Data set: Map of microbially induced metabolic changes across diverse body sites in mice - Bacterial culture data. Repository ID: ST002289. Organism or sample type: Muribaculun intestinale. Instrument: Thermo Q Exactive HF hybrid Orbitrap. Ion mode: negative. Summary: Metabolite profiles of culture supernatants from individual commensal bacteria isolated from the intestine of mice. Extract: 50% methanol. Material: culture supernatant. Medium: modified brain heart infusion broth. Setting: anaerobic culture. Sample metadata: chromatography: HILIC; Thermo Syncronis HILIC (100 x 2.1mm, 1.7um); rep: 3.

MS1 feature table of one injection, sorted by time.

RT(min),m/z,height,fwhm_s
7.11,273.989,1.3e4,5
7.11,149.042,1.2e4,5
7.11,455.049,1.1e4,5
7.13,112.963,8.3e4,3
7.13,401.196,5.7e4,4
7.13,299.113,5.7e4,3
7.13,206.001,3.2e4,5
7.13,112.978,2.0e4,9
7.13,112.993,1.7e4,14
7.13,288.122,1.5e4,5
7.13,345.119,1.5e4,4
7.13,341.976,1.2e4,6
7.13,188.035,1.2e4,6
7.15,429.216,1.3e4,12
7.16,113.008,7.5e4,6
7.16,248.079,1.1e4,5
7.17,299.918,1.9e4,36
7.17,482.051,1.7e4,29
7.18,364.186,2.6e4,6
7.18,318.148,2.4e4,10
7.18,239.103,2.0e4,5
7.18,550.039,1.2e4,23
7.19,331.106,1.1e5,26
7.19,331.103,6.2e4,22
7.19,112.995,1.2e4,5
7.19,90.009,1.1e4,58
7.21,352.085,3.6e4,35
7.21,414.064,3.0e4,41
7.21,286.103,1.3e4,6
7.21,551.318,1.2e4,19
7.22,144.943,3.3e4,40
7.22,318.736,2.4e4,20
7.23,249.807,6.8e4,13
7.23,188.932,5.2e4,40
7.23,105.960,4.2e4,51
7.23,261.123,3.5e4,5
7.23,112.995,1.2e4,4
7.24,351.041,4.9e4,6
7.24,419.028,1.8e4,7
7.24,305.035,1.5e4,7
7.26,191.931,2.3e4,41
7.26,185.056,2.0e4,7
7.26,402.116,1.8e4,4
7.26,299.027,1.2e4,7
7.27,316.186,6.3e4,5
7.27,399.094,3.4e4,35
7.27,392.181,1.2e4,5
7.27,147.938,1.1e4,40
7.28,102.948,1.0e5,28
7.28,159.869,9.9e4,15
7.28,112.963,6.9e4,10
7.28,316.738,5.6e4,19
7.28,277.118,4.2e4,6
7.28,192.928,4.1e4,8
7.28,521.184,3.9e4,6
7.28,85.999,1.3e4,19
7.29,105.989,7.1e4,63
7.29,113.008,3.8e4,4
7.29,391.197,1.5e4,4
7.29,182.873,1.0e4,13
7.30,311.048,4.4e4,6
7.30,260.915,1.7e4,28
7.30,430.028,1.2e4,27
7.32,358.197,5.7e4,7
7.32,372.212,2.9e4,5
7.32,431.228,2.6e4,6
7.32,333.030,2.3e4,5
7.32,180.875,2.0e4,13
7.33,354.163,2.9e4,6
7.33,357.213,1.2e4,8
7.33,265.043,1.1e4,7
7.34,112.963,3.9e4,8
7.38,299.121,3.1e4,8
7.38,508.312,2.4e4,8
7.38,333.074,2.3e4,5
7.39,255.131,4.9e4,5
7.39,303.095,3.1e4,5
7.39,146.082,2.9e4,5
7.39,329.988,2.3e4,6
7.39,252.045,2.0e4,5
7.39,272.160,1.4e4,5
7.39,320.032,1.3e4,4
7.39,523.087,1.2e4,14
7.39,228.084,1.2e4,8
7.39,378.165,1.1e4,5
7.39,287.955,1.1e4,6
7.39,260.005,1.1e4,5
7.40,279.134,6.5e4,5
7.40,332.014,5.1e4,5
7.40,384.027,5.0e4,5
7.40,270.035,2.4e4,5
7.40,289.955,1.4e4,7
7.40,101.024,1.3e4,25
7.40,560.274,1.2e4,10
7.40,103.003,1.2e4,19
7.40,397.069,1.2e4,5
7.40,348.158,1.2e4,9
7.40,286.956,1.1e4,7
7.40,347.121,1.1e4,5
7.42,84.990,8.2e4,19
7.42,383.121,8.1e4,5
7.42,161.045,5.9e4,17
7.42,465.171,5.5e4,5
7.42,325.995,4.8e4,5
7.42,455.100,4.4e4,16
7.42,202.048,2.3e4,5
7.42,153.032,2.3e4,3
7.42,238.024,2.2e4,5
7.42,533.158,1.8e4,5
7.42,400.001,1.7e4,5
7.42,142.981,1.7e4,6
7.42,156.063,1.6e4,8
7.42,347.977,1.5e4,5
7.42,140.985,1.4e4,40
7.42,452.014,1.4e4,5
7.42,451.108,1.4e4,4
7.42,405.103,1.2e4,3
7.42,377.084,1.1e4,8
7.43,341.107,6.2e4,11
7.43,135.970,4.3e4,47
7.44,320.160,7.6e4,5
7.44,113.008,2.7e4,9
7.45,286.103,1.6e4,5
7.45,350.171,1.4e4,6
7.45,401.239,1.1e4,5
7.47,184.072,1.9e4,5
7.47,297.144,1.5e4,4
7.48,213.123,5.0e4,29
7.48,398.189,2.2e4,9
7.48,595.271,2.1e4,8
7.48,587.266,1.7e4,5
7.48,545.280,1.2e4,8
7.49,134.865,7.3e4,25
7.49,192.928,3.8e4,4
7.49,358.197,3.0e4,10
7.49,182.045,1.3e4,8
7.49,240.098,1.0e4,4
7.51,265.118,6.4e4,5
7.51,153.032,3.2e4,4
7.52,401.128,1.0e5,6
7.52,144.977,1.0e4,37
7.53,166.054,8.1e4,71
7.53,215.053,6.5e4,21
7.53,136.862,4.4e4,25
7.53,245.095,2.5e4,6
7.53,136.861,1.5e4,9
7.53,457.192,1.2e4,5
7.53,469.115,1.2e4,6
7.53,387.223,1.1e4,7
7.54,284.098,4.5e4,64
7.54,372.212,3.5e4,8
7.54,749.349,3.4e4,23
7.54,373.004,2.6e4,2
7.56,112.963,3.0e4,8
7.56,304.132,1.8e4,5
7.57,298.176,1.0e4,6
7.58,291.145,3.5e4,4
7.58,392.181,3.3e4,3
7.58,328.044,3.0e4,4
7.58,337.150,2.6e4,5
7.58,210.124,1.5e4,5
7.59,249.807,5.8e4,20
7.59,113.008,4.6e4,4
7.61,193.072,3.5e4,5
7.62,113.007,6.1e4,2
7.62,452.921,3.8e4,12
7.62,561.276,1.7e4,4
7.62,181.976,1.2e4,16
7.63,384.934,6.8e4,13
7.63,210.087,3.8e4,5
7.63,344.181,3.4e4,5
7.63,520.908,1.9e4,11
7.63,409.244,1.9e4,7
7.63,123.911,1.7e4,19
7.63,468.894,1.6e4,15
7.63,429.233,1.4e4,5
7.63,112.977,1.1e4,4
7.64,265.118,6.1e4,5
7.64,113.007,6.1e4,4
7.64,470.223,1.3e4,8
7.64,588.895,1.0e4,12
7.66,523.250,7.5e4,6
7.66,516.247,5.9e4,5
7.66,112.963,5.8e4,5
7.66,272.160,5.6e4,5
7.66,628.261,2.5e4,5
7.66,184.072,2.3e4,7
7.66,400.907,2.1e4,14
7.66,112.993,1.3e4,6
7.67,114.055,6.7e4,5
7.67,257.077,6.0e4,4
7.67,113.007,5.3e4,2
7.67,182.043,4.5e4,4
7.67,586.285,1.6e4,6
7.67,259.985,1.4e4,5
7.69,553.228,6.9e4,16
7.69,112.963,5.8e4,6
7.69,401.239,1.8e4,5
7.69,414.234,1.1e4,4
7.71,401.128,4.0e4,17
7.71,226.130,3.5e4,4
7.71,357.213,2.6e4,5
7.71,286.092,2.4e4,4
7.71,323.082,2.2e4,5
7.71,302.171,2.0e4,9
7.72,179.055,2.8e4,3
7.72,274.118,1.6e4,5
7.73,219.080,5.8e4,4
7.73,371.228,1.3e4,11
7.73,447.223,1.3e4,8
7.75,284.160,7.0e4,5
7.75,156.077,5.7e4,5
7.75,415.197,1.9e4,6
7.75,359.132,1.3e4,5
7.75,618.258,1.2e4,9
7.75,283.053,1.1e4,5
7.76,215.066,6.7e4,5
7.76,243.061,5.1e4,5
7.76,470.187,3.7e4,5
7.76,289.079,2.7e4,4
7.76,328.186,2.5e4,5
7.76,461.271,2.1e4,3
7.76,312.116,2.1e4,4
7.76,193.072,1.9e4,5
7.76,353.093,1.6e4,8
7.77,299.121,9.3e4,5
7.77,588.196,3.2e4,4
7.77,228.098,3.1e4,5
7.77,309.132,3.1e4,4
7.77,358.172,1.9e4,4
7.77,243.145,1.9e4,5
7.77,363.187,1.8e4,5
7.77,401.067,1.8e4,4
7.77,367.108,1.5e4,4
7.77,237.098,1.4e4,5
7.77,505.297,1.4e4,4
7.77,332.138,1.3e4,5
7.77,421.228,1.1e4,5
7.78,277.118,6.3e4,5
7.78,408.176,1.4e4,5
7.78,523.213,1.3e4,6
7.78,345.105,1.0e4,4
7.80,251.102,8.9e4,5
7.80,358.197,8.4e4,4
7.80,363.177,7.2e4,5
7.80,657.323,3.1e4,14
7.80,409.182,3.1e4,5
7.80,272.160,2.3e4,5
7.80,341.181,1.4e4,6
7.80,730.375,1.2e4,4
7.81,258.145,6.6e4,5
7.81,615.312,1.8e4,5
7.81,373.207,1.7e4,5
7.81,123.911,1.6e4,11
7.82,285.105,9.8e4,8
7.82,511.215,2.3e4,5
7.82,278.113,2.1e4,4
7.82,304.129,1.5e4,5
7.83,495.187,8.9e4,5
7.83,287.067,5.8e4,4
7.83,357.213,2.5e4,4
7.83,366.163,2.2e4,4
7.83,173.092,2.1e4,5
7.83,383.228,1.5e4,15
7.83,563.174,1.4e4,5
7.83,215.103,1.3e4,9
7.85,323.082,2.7e4,4
7.85,384.173,1.4e4,6
7.85,188.105,1.2e4,4
7.85,271.069,1.2e4,5
7.85,143.118,1.0e4,5
7.86,161.045,5.2e4,14
7.86,112.963,4.5e4,11
7.86,358.124,1.4e4,5
7.87,455.100,3.4e4,6
7.87,314.134,1.8e4,6
7.87,540.229,1.2e4,4
7.88,279.097,4.4e4,3
7.88,415.218,1.8e4,6
7.88,429.233,1.3e4,8
7.90,121.913,4.6e4,27
7.90,123.911,1.7e4,5
7.90,390.213,1.5e4,4
7.90,336.155,1.2e4,7
7.91,281.111,4.7e4,4
7.91,531.258,1.1e4,3
7.91,315.166,1.0e4,4
7.92,249.090,1.0e5,3
7.92,331.103,5.3e4,4
7.92,643.310,5.2e4,5
7.92,292.129,1.7e4,5
7.92,486.255,1.6e4,3
7.92,317.077,1.4e4,3
7.94,324.080,2.9e4,5
7.94,316.113,2.1e4,5
7.94,356.181,1.9e4,5
7.94,273.087,1.5e4,4
7.94,327.129,1.2e4,4
7.95,512.270,6.4e4,5
7.95,114.989,3.7e4,16
7.95,113.007,3.2e4,13
7.95,226.799,2.5e4,17
7.95,343.197,2.3e4,4
7.95,228.798,1.8e4,17
7.95,644.339,1.7e4,5
7.95,123.911,1.7e4,5
7.95,408.176,1.4e4,5
7.95,421.207,1.0e4,3
7.96,302.171,1.1e5,4
7.96,293.113,8.4e4,5
7.96,134.865,8.4e4,14
7.96,136.862,5.5e4,11
7.96,226.801,5.2e4,17
7.96,98.972,3.3e4,23
7.96,468.281,3.1e4,7
7.96,338.132,2.1e4,5
7.96,136.861,1.8e4,11
7.96,346.143,1.8e4,4
7.96,408.080,1.5e4,20
7.96,326.132,1.3e4,4
7.97,331.106,1.1e5,8
7.97,400.218,3.9e4,4
7.97,98.906,2.1e4,14
7.97,260.103,1.4e4,3
7.97,319.090,1.4e4,4
7.97,715.276,1.3e4,3
7.99,242.077,7.6e4,4
7.99,626.313,5.0e4,4
7.99,206.102,4.6e4,5
7.99,687.417,4.5e4,9
7.99,314.171,4.1e4,3
7.99,378.177,3.9e4,4
7.99,544.242,3.3e4,4
7.99,212.114,1.8e4,3
7.99,320.127,1.5e4,3
7.99,146.082,1.4e4,5
7.99,313.114,1.3e4,3
7.99,313.100,1.3e4,4
8.00,344.181,3.8e4,7
8.00,400.168,1.4e4,3
8.00,303.166,1.3e4,6
8.01,602.281,6.1e4,10
8.01,314.132,1.9e4,4
8.01,349.098,1.6e4,4
8.01,672.234,1.6e4,4
8.01,359.192,1.3e4,4
8.01,322.139,1.1e4,8
8.02,284.160,4.7e4,4
8.02,230.063,3.2e4,4
8.02,358.158,2.9e4,4
8.02,254.025,2.5e4,4
8.02,386.119,2.1e4,3
8.02,288.105,1.6e4,4
8.02,158.043,1.6e4,4
8.02,413.239,1.6e4,8
8.02,352.147,1.6e4,3
8.02,202.011,1.6e4,4
8.02,292.139,1.3e4,46
8.02,225.048,1.1e4,4
8.04,426.124,1.0e5,4
8.04,341.107,9.2e4,4
8.04,205.064,8.9e4,4
8.04,430.155,8.5e4,3
8.04,343.197,6.1e4,3
8.04,377.084,5.6e4,4
8.04,385.208,5.4e4,6
8.04,230.113,5.3e4,3
8.04,431.139,4.7e4,4
8.04,156.027,4.7e4,4
8.04,559.233,4.6e4,4
8.04,630.297,4.2e4,2
8.04,229.079,3.4e4,3
8.04,357.213,3.3e4,3
8.04,523.087,2.6e4,4
8.04,290.113,2.4e4,3
8.04,471.074,2.1e4,4
8.04,289.158,1.7e4,4
8.04,233.970,1.5e4,4
8.04,528.152,1.3e4,3
8.04,342.140,1.3e4,3
8.04,72.009,1.3e4,3
8.04,489.180,1.2e4,4
8.04,469.019,1.1e4,4
8.04,119.976,1.1e4,4
8.04,356.142,1.1e4,3
8.04,522.291,1.1e4,5
8.04,357.140,1.0e4,2
8.05,223.083,8.7e4,4
8.05,327.116,7.1e4,5
8.05,281.113,7.1e4,3
8.05,397.219,4.9e4,3
8.05,193.072,3.2e4,4
8.05,271.090,3.0e4,3
8.05,315.166,2.7e4,4
8.05,718.373,2.3e4,4
8.05,400.090,2.2e4,4
8.05,286.077,1.4e4,20
8.05,142.981,1.4e4,20
8.06,265.093,2.0e4,4
8.06,401.202,1.2e4,9
